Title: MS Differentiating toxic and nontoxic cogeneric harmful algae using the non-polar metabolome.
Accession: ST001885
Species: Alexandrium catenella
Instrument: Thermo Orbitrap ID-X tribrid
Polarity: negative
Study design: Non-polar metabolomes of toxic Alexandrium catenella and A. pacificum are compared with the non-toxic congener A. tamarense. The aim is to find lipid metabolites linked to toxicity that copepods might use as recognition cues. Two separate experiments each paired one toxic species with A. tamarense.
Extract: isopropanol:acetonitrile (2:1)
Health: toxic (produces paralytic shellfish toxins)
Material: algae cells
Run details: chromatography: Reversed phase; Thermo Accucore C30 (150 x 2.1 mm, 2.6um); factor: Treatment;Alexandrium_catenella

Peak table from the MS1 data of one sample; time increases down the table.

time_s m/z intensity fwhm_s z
340 1231.973 5.1e5 4 1
340 805.620 3.1e5 4 1
340 942.660 2.2e5 4 1
340 1121.694 2.0e5 4 1
340 1091.992 1.4e5 3 1
340 1031.685 1.1e5 9 -
340 949.678 9.8e4 4 -
340 1177.981 9.4e4 3 1
340 495.443 4.9e5 4 1
340 847.538 3.9e5 4 1
340 1047.548 2.4e5 3 1
340 981.524 2.4e5 7 1
340 601.460 1.7e5 5 1
340 1012.574 1.7e5 7 -
340 681.531 1.5e5 4 -
340 1353.831 1.3e5 6 1
340 955.535 1.1e5 4 -
340 1230.976 1.1e5 4 -
340 433.012 1.0e5 40 -
340 997.555 1.0e5 4 -
340 1752.459 8.6e4 3 1
340 987.490 8.4e4 2 -
340 241.218 8.3e4 3 -
341 293.176 4.1e5 17 1
341 970.563 3.3e5 4 1
341 1204.977 3.3e5 4 -
341 975.944 2.9e5 4 1
341 945.650 2.1e5 7 1
341 795.563 1.7e5 9 1
341 987.562 1.6e5 4 -
341 1050.549 1.0e5 3 -
341 180.973 8.7e4 13 -
341 543.047 8.3e4 13 -
341 737.536 8.1e4 3 -
341 971.666 4.1e5 4 1
341 745.578 3.1e5 3 1
341 1161.820 2.7e5 4 1
341 969.561 2.2e5 4 -
341 781.543 1.4e5 4 1
341 703.494 1.4e5 7 -
341 305.023 1.1e5 19 -
341 405.071 1.0e5 4 -
341 993.560 9.1e4 3 -
341 983.683 8.8e4 4 -
342 593.487 3.1e5 7 1
342 542.492 2.6e5 6 1
342 1032.018 2.1e5 2 1
342 595.542 2.0e5 4 1
342 1086.783 1.8e5 4 1
342 591.404 1.8e5 4 -
342 1018.530 1.6e5 3 1
342 397.889 1.6e5 12 -
342 727.507 1.2e5 3 1
342 316.948 1.0e5 13 -
342 541.488 1.0e5 4 -
342 685.487 9.4e4 3 -
342 213.015 9.3e4 11 -
342 479.091 9.2e4 6 -
342 665.409 9.0e4 5 -
342 1247.311 4.3e5 4 1
342 1374.010 3.6e5 2 1
342 564.408 1.7e5 3 -
342 1113.654 1.6e5 4 1
342 383.014 1.1e5 5 -
342 1158.841 9.8e4 4 1
342 921.575 9.3e4 3 -
342 244.986 8.9e4 24 -
342 949.498 8.0e4 4 -
343 896.509 3.3e5 4 1
343 1490.057 1.9e5 2 1
343 355.019 1.6e5 18 -
343 1550.031 9.4e4 3 1
343 723.484 4.9e5 9 1
343 565.405 2.3e5 3 1
343 1837.058 1.1e5 6 -
343 515.016 8.2e4 18 -
344 722.487 1.3e5 4 -
344 1743.022 9.5e4 3 -
345 961.496 3.7e5 5 1
345 883.577 2.0e5 3 1
345 1081.559 1.2e5 8 1
345 769.474 1.1e5 3 -
345 1187.503 1.1e5 8 -
345 1672.914 1.5e5 4 1
345 173.436 1.4e5 6 -
345 1038.545 1.1e5 4 -
345 1993.075 1.1e5 4 -
345 1084.536 1.0e5 7 -
346 1096.526 2.0e5 6 -
346 1897.084 1.8e5 6 1
346 1007.485 1.4e5 4 1
346 929.567 1.3e5 4 1
346 1000.529 3.9e5 6 1
346 1080.557 1.6e5 7 -
346 691.501 1.2e5 6 -
346 1114.502 1.1e5 2 -
346 1116.543 1.1e5 7 -
346 1041.499 1.1e5 7 1
346 905.652 1.0e5 6 1
346 963.503 8.9e4 3 -
346 380.998 8.6e4 12 -
347 1054.529 4.9e5 7 -
347 1765.952 1.8e5 9 -
347 1990.069 1.2e5 5 1
347 1132.471 1.1e5 6 -
347 1674.919 9.9e4 4 -
347 827.514 8.8e4 4 -
347 1119.515 3.9e5 7 1
347 1095.523 2.8e5 5 -
347 955.583 2.4e5 4 1
347 200.859 2.2e5 6 -
347 1057.504 1.8e5 4 1
347 173.435 1.7e5 6 -
347 1027.530 1.3e5 3 -
347 1083.534 1.2e5 7 -
347 1083.465 1.2e5 4 1
347 1896.083 1.1e5 4 -
347 1165.537 9.2e4 5 1
347 1071.519 8.3e4 6 -
348 909.593 3.3e5 4 1
348 1115.540 2.1e5 6 -
348 931.668 1.5e5 3 1
348 1231.718 1.2e5 8 1
348 1133.531 1.2e5 7 1
348 1197.543 1.1e5 6 1
348 757.543 9.7e4 4 1
348 1781.152 9.6e4 2 -
348 1055.532 2.0e5 3 -
348 988.710 2.0e5 6 1
348 1188.506 9.3e4 7 -
349 218.989 1.2e5 9 -
349 1179.553 1.0e5 5 1
349 230.986 8.1e4 17 -
350 1908.059 2.0e5 6 1
350 724.519 1.8e5 3 1
350 678.529 1.4e5 4 -
350 1035.498 9.0e4 4 1
350 970.511 8.6e4 6 -
350 825.605 8.6e4 8 -
350 597.017 8.3e4 40 -
351 749.499 2.8e5 6 1
351 989.490 1.3e5 4 1
351 1906.049 1.2e5 7 1
352 921.503 5.4e5 7 1
352 1020.676 2.0e5 6 1
352 801.574 1.8e5 4 1
352 748.503 8.7e4 4 -
352 356.997 8.4e4 9 -
352 218.989 8.8e4 6 -
353 987.561 4.3e5 4 1
353 680.515 1.6e5 5 -
353 1662.873 1.4e5 5 1
353 1045.679 1.2e5 13 1
353 840.313 1.2e5 6 -
353 817.563 8.6e4 3 -
354 1086.518 1.5e5 5 1
354 316.948 1.2e5 16 -
354 1396.765 1.0e5 3 1
354 1303.816 1.0e5 3 1
354 266.987 8.3e4 22 -
355 159.975 4.9e5 7 -
355 999.697 3.7e5 8 1
355 156.981 2.2e5 6 -
355 397.889 1.6e5 7 -
355 384.935 1.1e5 7 -
355 383.014 1.0e5 17 -
355 452.923 1.0e5 9 -
355 417.017 8.4e4 22 -
355 415.001 8.3e4 42 -
355 895.577 8.2e4 5 -
355 1025.713 1.3e5 8 -
355 368.998 9.8e4 7 -
355 672.870 8.6e4 5 -
356 811.594 2.9e5 4 1
356 1002.536 1.9e5 4 1
356 836.313 8.5e4 7 -
356 707.527 1.9e5 4 1
356 883.524 1.6e5 5 1
356 1100.799 1.5e5 6 1
356 1069.613 1.1e5 3 1
356 497.025 8.4e4 23 -
357 1346.750 5.0e5 5 1
357 1368.731 2.5e5 4 1
357 1382.750 1.0e5 5 1
357 510.462 8.3e4 7 -
357 291.008 1.7e5 23 -
358 997.555 2.5e5 5 1
358 1027.566 1.1e5 4 1
358 254.987 9.4e4 19 -
358 977.490 2.1e5 6 1
358 509.459 2.0e5 7 -
358 1026.716 1.1e5 9 -
358 401.005 1.0e5 17 -
359 351.008 1.1e5 5 -
359 218.989 9.7e4 7 -
359 467.014 9.4e4 40 -
359 709.563 8.6e4 6 1
360 1071.682 2.2e5 5 1
360 485.005 8.5e4 44 -
360 735.578 8.3e4 5 -
360 220.984 9.0e4 55 -
361 1247.745 1.4e5 6 1
361 350.988 8.9e4 13 -
361 447.028 8.1e4 24 -
361 487.020 1.8e5 24 -
361 667.515 1.3e5 6 1
361 1043.684 1.1e5 6 -
361 408.991 9.5e4 22 -
361 435.007 9.1e4 21 -
361 531.027 8.4e4 22 -
362 831.636 1.0e5 4 1
362 369.035 9.2e4 41 -
362 1063.563 4.0e5 4 1
362 998.577 1.6e5 6 1
362 1109.554 1.4e5 4 1
362 273.017 1.3e5 18 -
362 986.541 1.1e5 4 1
363 1191.740 2.3e5 8 -
363 1205.755 9.5e4 4 1
363 468.993 9.0e4 12 -
363 405.071 8.0e4 13 -
363 259.002 1.5e5 22 -
363 449.023 8.6e4 19 -
364 299.099 3.0e5 16 -
364 212.911 1.9e5 24 -
365 337.029 1.1e5 23 -
365 242.987 9.2e4 21 -
365 1147.713 2.3e5 5 1
365 694.534 1.4e5 8 -
365 226.995 1.2e5 25 -
365 593.082 1.2e5 18 -
366 248.961 2.8e5 18 -
366 345.104 1.8e5 13 -
366 777.565 1.6e5 6 1
366 515.016 8.9e4 18 -
366 601.029 8.7e4 22 -
366 293.176 2.1e5 17 -
366 946.650 1.6e5 14 -
366 241.011 1.3e5 19 -
366 204.989 1.3e5 23 -
366 194.989 1.0e5 15 -
367 693.531 2.9e5 7 -
367 341.004 1.8e5 22 -
367 358.994 1.4e5 43 -
367 505.011 1.3e5 19 -
367 719.547 1.2e5 5 1
367 1060.628 1.0e5 14 -
367 368.999 9.9e4 13 -
367 919.631 9.9e4 11 1
367 418.996 8.8e4 19 -
367 974.685 8.8e4 8 -
367 338.988 8.4e4 26 -
367 218.989 1.0e5 8 -
367 978.704 9.5e4 3 -
368 419.032 1.1e5 22 -
368 341.145 1.0e5 23 -
368 587.013 9.4e4 27 -
368 602.528 2.4e5 4 1
368 749.499 1.6e5 4 -
368 899.666 1.5e5 8 1
368 677.545 1.3e5 4 -
368 681.512 1.2e5 6 1
368 413.005 9.1e4 16 -
369 945.647 2.7e5 10 -
369 723.535 2.1e5 9 1
369 320.998 8.4e4 18 -
370 1018.512 4.3e5 5 1
370 1579.134 1.8e5 6 1
370 926.685 1.8e5 9 -
370 1312.942 1.3e5 3 -
370 173.436 2.4e5 7 -
370 1111.565 1.7e5 7 -
370 1143.571 1.5e5 7 1
370 1162.565 1.4e5 6 1
370 1207.585 1.3e5 3 -
370 1059.624 1.1e5 15 -
370 1265.983 1.0e5 50 -
370 1175.577 9.8e4 7 1
370 1225.575 9.8e4 6 -
370 1986.090 8.9e4 3 -
371 1962.148 2.3e5 4 1
371 1108.588 1.5e5 7 1
371 1265.672 1.5e5 7 -
371 1331.848 1.3e5 6 1
371 1241.795 1.3e5 4 1
371 1099.552 1.1e5 5 -
371 1193.746 8.8e4 16 -
371 1160.503 8.7e4 6 -
371 1576.132 2.8e5 5 1
371 1123.554 2.6e5 6 1
371 1111.497 2.4e5 4 1
371 1066.578 2.1e5 6 1
371 1914.227 1.6e5 4 -
371 1499.868 1.5e5 6 1
371 1069.531 1.1e5 6 -
371 698.380 9.1e4 4 -
371 1313.944 8.2e4 4 -
371 1783.585 8.0e4 6 -
372 1147.547 3.4e5 8 -
372 697.879 2.5e5 4 -
372 1085.536 2.2e5 5 1
372 1002.476 1.6e5 4 -
372 1020.787 1.4e5 3 -
372 1003.465 1.2e5 5 -
372 1094.573 1.2e5 7 -
372 1112.568 1.0e5 7 -
372 1021.803 9.4e4 4 -
372 318.982 9.4e4 32 -
372 1029.476 8.4e4 3 -
372 1028.561 3.9e5 5 1
372 173.435 3.2e5 6 -
372 1121.698 2.5e5 4 1
372 1161.562 2.1e5 6 -
372 1055.561 1.7e5 5 1
372 1952.147 1.4e5 4 1
372 200.859 1.4e5 6 -
372 1259.750 1.1e5 7 1
372 351.008 9.9e4 8 -
373 1954.153 1.9e5 5 1
373 1148.549 3.0e5 7 1
373 925.682 2.5e5 9 -
373 1418.748 2.2e5 6 1
373 1097.731 1.6e5 4 -
373 1266.674 1.3e5 2 -
373 1093.667 1.2e5 4 -
374 933.683 4.9e5 6 1
374 1192.744 2.5e5 6 -
374 975.625 1.2e5 3 -
374 1100.555 1.1e5 5 -
374 401.005 8.3e4 5 -
374 1848.082 4.0e5 3 1
374 949.495 2.1e5 3 1
374 1398.772 1.7e5 2 1
374 1302.794 1.3e5 4 1
374 1022.692 1.2e5 3 1
374 1155.670 1.1e5 3 -
374 312.992 8.4e4 9 -
374 248.996 8.1e4 37 -
375 959.699 5.3e5 4 1
375 1266.793 4.6e5 4 1
375 935.519 3.3e5 4 1
375 1050.689 2.3e5 3 -
375 1073.710 1.3e5 9 -
375 241.011 1.2e5 10 -
375 497.025 9.9e4 11 -
375 919.631 8.4e4 3 -
375 209.004 8.3e4 8 -
375 403.001 8.2e4 40 -
376 1321.330 2.5e5 4 1
376 1082.714 1.1e5 4 1
376 230.987 8.7e4 27 -
376 1115.670 2.3e5 5 1
376 803.589 1.2e5 6 -
377 918.660 1.1e5 2 -
377 276.992 1.0e5 6 -
377 351.008 8.9e4 4 -
377 652.600 8.4e4 4 -
377 527.016 8.2e4 10 -
377 996.676 4.1e5 4 1
377 692.340 2.6e5 4 1
377 967.689 2.0e5 8 1
377 1064.664 1.2e5 3 1
377 1959.067 1.1e5 9 -
378 1956.066 3.2e5 9 1
378 1954.064 1.7e5 9 -
378 1825.004 1.3e5 3 1
378 511.041 9.2e4 6 -
378 829.605 2.5e5 6 1
379 1071.473 4.4e5 4 1
379 1945.978 2.8e5 3 1
379 827.514 1.6e5 4 -
379 1117.463 1.4e5 3 1
379 1025.467 1.1e5 5 1
379 897.593 8.3e4 5 -
379 992.488 2.6e5 5 1
379 977.462 2.5e5 4 1
379 1123.465 1.1e5 5 1
380 993.704 2.1e5 6 1
380 1037.731 9.9e4 6 1
380 827.589 8.6e4 4 -
380 1962.974 8.0e4 3 -
381 1569.039 3.4e5 4 1
381 757.543 2.9e5 6 1
381 756.547 9.2e4 6 -
381 825.531 2.1e5 5 1
381 262.995 8.0e4 8 -
382 1481.895 2.7e5 5 1
382 385.010 8.7e4 63 -
382 1958.067 1.9e5 9 -
382 1063.746 8.6e4 4 -
383 1955.066 3.0e5 9 -
383 1147.747 2.1e5 4 1
383 1031.439 2.9e5 7 1
383 1215.534 8.6e4 4 -
384 1143.571 1.2e5 4 1
384 1069.531 9.5e4 3 -
384 1348.767 9.4e4 3 -
384 1093.574 8.3e4 3 -
384 1114.815 3.7e5 4 1
384 1147.547 2.8e5 4 1
